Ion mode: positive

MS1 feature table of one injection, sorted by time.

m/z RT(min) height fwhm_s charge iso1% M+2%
597.612 17.76 3.9e1 5 - - -
585.509 17.76 3.3e1 5 - - -
710.658 17.76 2.7e1 3 - - -
501.414 17.76 1.8e1 4 - - -
781.731 17.76 1.4e1 4 - - -
642.588 17.77 4.8e1 6 - - -
601.542 17.77 4.5e1 12 - - -
661.643 17.77 4.0e1 3 - - -
559.491 17.77 3.6e1 5 - - -
545.479 17.77 3.3e1 4 - - -
517.449 17.77 3.1e1 7 - - -
558.489 17.77 2.5e1 4 - - -
465.420 17.77 1.9e1 4 - - -
802.797 17.77 1.1e1 3 - - -
537.520 17.78 4.8e1 6 - - -
536.512 17.78 4.7e1 3 - - -
572.516 17.78 4.2e1 4 - - -
495.469 17.78 2.3e1 5 - - -
598.527 17.78 2.2e1 4 - - -
513.522 17.78 1.9e1 4 - - -
477.429 17.78 1.7e1 3 - - -
573.518 17.78 3.9e1 7 - - -
570.606 17.78 2.7e1 5 - - -
107.968 17.79 1.4e1 10 - - -
527.857 17.80 4.5e1 3 - - -
649.658 17.80 4.2e1 3 - - -
566.728 17.81 3.8e1 3 - - -
100.114 17.82 4.0e1 2 - - -
508.716 17.83 3.1e1 3 - - -
158.009 17.84 3.5e1 4 - - -
147.971 17.84 3.3e1 4 - - -
408.790 17.84 3.0e1 3 - - -
124.958 17.84 2.3e1 4 - - -
108.962 17.84 1.7e1 3 - - -
458.747 17.88 2.8e1 3 - - -
163.990 17.88 1.8e1 4 - - -
225.897 17.88 1.3e1 7 - - -
253.911 17.88 5.0e1 3 - - -
217.870 17.88 2.4e1 4 - - -
412.752 17.88 1.7e1 5 - - -
102.021 17.88 1.3e1 5 - - -
370.839 17.89 4.9e1 4 - - -
291.874 17.89 1.6e1 4 - - -
454.761 17.90 1.6e1 3 - - -
320.872 17.91 3.1e1 3 - - -
126.965 17.91 2.8e1 9 - - -
391.787 17.91 2.4e1 2 - - -
108.967 17.92 1.2e1 5 - - -
145.936 17.93 4.3e1 6 - - -
109.023 17.94 2.3e1 4 - - -
127.969 17.94 1.8e1 7 - - -
125.970 17.94 1.7e1 5 - - -
148.474 17.94 1.3e1 8 - - -
570.710 17.94 8.1e0 5 - - -
256.897 17.94 3.7e1 8 - - -
288.891 17.94 8.1e0 6 - - -
242.895 17.95 3.0e1 3 - - -
163.998 17.95 1.5e1 8 - - -
127.973 17.95 1.1e1 4 - - -
110.521 17.96 3.1e1 16 - - -
425.793 17.96 1.4e1 4 - - -
206.435 17.96 9.1e0 6 - - -
153.992 17.96 8.7e0 4 - - -
169.982 17.97 4.5e1 10 - - -
512.821 17.97 3.2e1 5 - - -
117.938 17.97 2.4e1 6 - - -
127.458 17.97 1.3e1 11 - - -
289.898 17.97 1.0e1 7 - - -
195.993 17.97 7.1e0 6 - - -
536.721 17.97 7.1e0 4 - - -
156.969 17.98 3.8e1 6 - - -
260.876 17.99 3.9e1 8 - - -
494.819 17.99 3.0e1 8 - - -
180.991 17.99 2.3e1 7 - - -
262.867 17.99 3.3e1 7 - - -
525.722 17.99 2.1e1 7 - - -
301.892 17.99 1.8e1 4 - - -
420.784 17.99 1.4e1 2 - - -
109.021 17.99 1.4e1 9 - - -
273.904 17.99 1.0e1 2 - - -
112.020 18.00 2.6e1 7 - - -
144.985 18.00 2.5e1 6 - - -
129.954 18.00 1.6e1 6 - - -
108.963 18.00 9.9e0 3 - - -
376.809 18.00 8.9e0 7 - - -
480.715 18.01 2.4e1 6 - - -
136.465 18.01 2.1e1 9 - - -
355.310 18.01 6.1e0 5 - - -
138.996 18.02 1.3e1 5 - - -
595.675 18.02 1.0e1 5 - - -
206.429 18.02 9.4e0 5 - - -
470.821 18.02 6.1e0 6 - - -
509.721 18.03 2.6e1 5 - - -
409.798 18.03 1.3e1 5 - - -
208.426 18.03 1.0e1 4 - - -
131.978 18.04 2.8e1 5 - - -
140.963 18.04 2.7e1 3 - - -
223.989 18.04 1.1e1 3 - - -
103.958 18.04 9.2e0 10 - - -
111.524 18.04 7.1e0 7 - - -
263.872 18.05 4.4e1 7 - - -
451.802 18.05 1.9e1 7 - - -
416.791 18.05 7.3e0 4 - - -
110.973 18.05 6.1e0 3 - - -
480.724 18.05 2.8e1 9 - - -
218.869 18.05 1.5e1 8 - - -
554.708 18.05 1.0e1 5 - - -
275.897 18.06 3.9e1 8 - - -
597.654 18.06 1.9e1 5 - - -
140.996 18.06 1.5e1 6 - - -
510.857 18.06 9.1e0 4 - - -
259.889 18.07 4.2e1 6 - - -
145.932 18.07 2.9e1 4 - - -
305.903 18.07 2.7e1 4 - - -
230.895 18.07 1.2e1 4 - - -
570.694 18.08 7.1e0 4 - - -
318.800 18.09 3.5e1 7 - - -
144.985 18.09 2.2e1 3 - - -
361.809 18.09 1.7e1 8 - - -
338.850 18.09 8.1e0 5 - - -
102.020 18.09 6.1e0 4 - - -
481.729 18.10 1.9e1 6 - - -
102.093 18.10 1.0e1 7 - - -
185.990 18.10 4.2e1 11 - - -
115.971 18.11 4.1e1 18 - - -
256.892 18.12 2.6e1 5 - - -
117.963 18.12 1.0e1 6 - - -
365.792 18.12 9.1e0 6 - - -
494.802 18.13 1.0e1 3 - - -
274.329 18.13 9.1e0 5 - - -
217.868 18.15 1.3e1 4 - - -
270.885 18.16 7.6e0 4 - - -
248.877 18.16 1.4e1 4 - - -
509.713 18.17 1.9e1 4 - - -
131.941 18.17 9.7e0 5 - - -
406.806 18.20 1.5e1 5 - - -
149.952 18.20 1.3e1 5 - - -
125.967 18.20 7.4e0 3 - - -
100.509 18.21 1.9e1 13 - - -
100.929 18.21 1.1e1 4 - - -
300.898 18.21 8.2e0 4 - - -
480.714 18.21 1.4e1 4 - - -
102.092 18.22 1.4e1 6 - - -
235.878 18.22 1.3e1 4 - - -
130.011 18.23 7.1e0 5 - - -
117.936 18.24 1.8e1 9 - - -
184.985 18.25 1.7e1 4 - - -
509.733 18.25 1.3e1 4 - - -
153.958 18.25 1.1e1 3 - - -
163.943 18.25 7.1e0 5 - - -
118.939 18.25 6.1e0 4 - - -
318.802 18.27 1.9e1 9 - - -
108.966 18.27 1.1e1 6 - - -
112.024 18.27 9.1e0 4 - - -
137.967 18.27 9.1e0 4 - - -
238.373 18.27 8.1e0 3 - - -
129.951 18.27 6.1e0 5 - - -
140.962 18.27 1.7e1 3 - - -
313.920 18.27 6.1e0 2 - - -
102.015 18.29 7.1e0 6 - - -
143.964 18.31 4.4e1 21 - - -
111.974 18.31 3.7e1 7 - - -
135.947 18.31 9.4e0 6 - - -
138.983 18.31 8.1e0 4 - - -
180.993 18.32 6.1e0 3 - - -
131.975 18.32 1.6e1 4 - - -
102.095 18.32 1.4e1 6 - - -
112.962 18.33 2.5e1 12 - - -
155.002 18.34 4.9e1 17 - - -
112.017 18.34 7.9e0 5 - - -
107.953 18.34 6.1e0 4 - - -
287.894 18.36 2.8e1 9 - - -
158.009 18.37 1.4e1 6 - - -
182.986 18.38 4.8e1 7 - - -
185.989 18.38 2.0e1 9 - - -
145.964 18.38 1.9e1 3 - - -
140.992 18.38 1.3e1 5 - - -
117.936 18.39 1.8e1 2 - - -
139.967 18.40 4.6e1 22 - - -
160.989 18.40 6.5e0 6 - - -
156.963 18.42 8.1e0 6 - - -
108.965 18.42 6.1e0 3 - - -
115.969 18.43 1.5e1 6 - - -
406.792 18.43 8.1e0 4 - - -
118.943 18.43 2.6e1 5 - - -
262.866 18.43 1.3e1 4 - - -
140.958 18.43 1.2e1 5 - - -
102.014 18.43 6.5e0 5 - - -
102.948 18.43 6.1e0 5 - - -
118.947 18.45 2.8e1 11 - - -
256.888 18.45 1.4e1 5 - - -
159.970 18.46 4.4e1 13 - - -
241.887 18.46 1.4e1 4 - - -
276.899 18.47 8.1e0 5 - - -
248.899 18.48 6.1e0 5 - - -
161.006 18.49 5.5e0 5 - - -
263.873 18.51 2.5e1 15 - - -
125.978 18.51 7.1e0 3 - - -
117.940 18.52 2.2e1 10 - - -
185.983 18.53 1.6e1 5 - - -
163.945 18.55 1.2e1 8 - - -
131.930 18.55 6.1e0 3 - - -
363.802 18.56 1.3e1 3 - - -
145.941 18.57 3.5e1 7 - - -
293.850 18.58 6.1e0 3 - - -
114.970 18.60 2.1e1 7 - - -
102.091 18.60 1.6e1 9 - - -
412.794 18.60 7.1e0 3 - - -
111.975 18.60 2.0e1 6 - - -
100.937 18.61 1.3e1 4 - - -
160.995 18.61 1.0e1 6 - - -
116.946 18.61 6.1e0 3 - - -
159.976 18.62 3.0e1 5 - - -
101.968 18.62 7.4e0 4 - - -
246.869 18.65 3.4e1 4 - - -
117.937 18.65 3.2e1 8 - - -
135.947 18.65 2.1e1 5 - - -
143.962 18.65 3.6e1 5 - - -
142.962 18.66 3.4e1 3 - - -
107.953 18.67 1.6e1 11 - - -
111.972 18.68 9.1e0 5 - - -
363.808 18.69 1.0e1 5 - - -
195.917 18.70 9.1e0 9 - - -
114.968 18.71 1.5e1 6 - - -
186.957 18.72 1.7e1 7 - - -
408.786 18.72 1.7e1 7 - - -
142.964 18.73 2.9e1 3 - - -
304.892 18.75 8.2e0 5 - - -
246.867 18.76 2.4e1 7 - - -
201.014 18.76 1.0e1 5 - - -
146.942 18.77 2.0e1 7 - - -
131.935 18.77 8.1e0 5 - - -
185.990 18.78 1.9e1 7 - - -
155.005 18.79 2.6e1 6 - - -
160.991 18.80 9.0e0 10 - - -
142.968 18.81 3.3e1 8 - - -
140.967 18.82 9.1e0 3 - - -
287.892 18.82 6.1e0 6 - - -
186.962 18.83 2.7e1 4 - - -
114.976 18.83 1.6e1 5 - - -
159.972 18.84 2.8e1 6 - - -
182.984 18.85 1.7e1 4 - - -
287.892 18.85 6.1e0 6 - - -
408.797 18.87 1.7e1 8 - - -
114.967 18.87 1.3e1 5 - - -
263.873 18.87 1.6e1 6 - - -
106.993 18.87 6.1e0 3 - - -
156.969 18.88 6.1e0 7 - - -
363.788 18.89 7.1e0 4 - - -
143.961 18.91 3.4e1 5 - - -
145.931 18.92 3.5e1 3 - - -
143.964 18.93 4.1e1 18 - - -
185.989 18.93 1.3e1 3 - - -
107.953 18.93 1.2e1 8 - - -
111.977 18.93 9.1e0 10 - - -
186.965 18.94 3.0e1 6 - - -
414.752 18.94 7.1e0 4 - - -
154.971 18.95 8.1e0 6 - - -
142.968 18.98 2.5e1 5 - - -
144.959 18.99 7.1e0 8 - - -
118.946 19.00 4.9e1 46 - - -
145.933 19.00 2.7e1 7 - - -
102.092 19.00 1.1e1 9 - - -
184.982 19.00 1.0e1 4 - - -
106.999 19.00 7.0e0 4 - - -
142.965 19.02 2.9e1 13 - - -
130.969 19.02 2.5e1 5 - - -
107.955 19.02 1.2e1 7 - - -
100.934 19.03 1.5e1 10 - - -
241.891 19.05 9.1e0 4 - - -
246.865 19.06 1.1e1 4 - - -
201.014 19.06 1.0e1 4 - - -
101.970 19.06 8.4e0 4 - - -
193.921 19.06 6.1e0 4 - - -
155.004 19.07 2.4e1 5 - - -
185.991 19.07 1.7e1 4 - - -
154.965 19.07 1.1e1 3 - - -
157.999 19.10 6.1e0 6 - - -
143.960 19.11 3.0e1 5 - - -
140.966 19.14 7.1e0 5 - - -
106.992 19.14 6.1e0 4 - - -
130.972 19.15 2.3e1 4 - - -
135.948 19.18 2.8e1 27 - - -
102.095 19.19 1.4e1 7 - - -
128.955 19.20 2.9e1 9 - - -
135.950 19.25 2.6e1 5 - - -
153.953 19.25 8.1e0 4 - - -
145.935 19.25 3.5e1 4 - - -
163.945 19.26 1.8e1 6 - - -
146.942 19.27 1.6e1 3 - - -
142.961 19.28 1.8e1 4 - - -
107.952 19.28 1.5e1 3 - - -
100.934 19.28 1.0e1 11 - - -
135.946 19.31 2.6e1 6 - - -
102.091 19.31 1.5e1 15 - - -
128.952 19.32 2.5e1 5 - - -
158.967 19.35 4.2e1 4 - - -
130.972 19.36 2.5e1 8 - - -
201.005 19.36 8.1e0 4 - - -
137.965 19.36 6.1e0 7 - - -
145.933 19.37 4.5e1 8 - - -
106.994 19.37 7.4e0 6 - - -
135.950 19.38 2.1e1 5 - - -
100.936 19.40 1.2e1 3 - - -
160.989 19.40 8.1e0 4 - - -
163.940 19.41 1.2e1 5 - - -
146.941 19.42 1.4e1 9 - - -
145.938 19.46 3.1e1 4 - - -
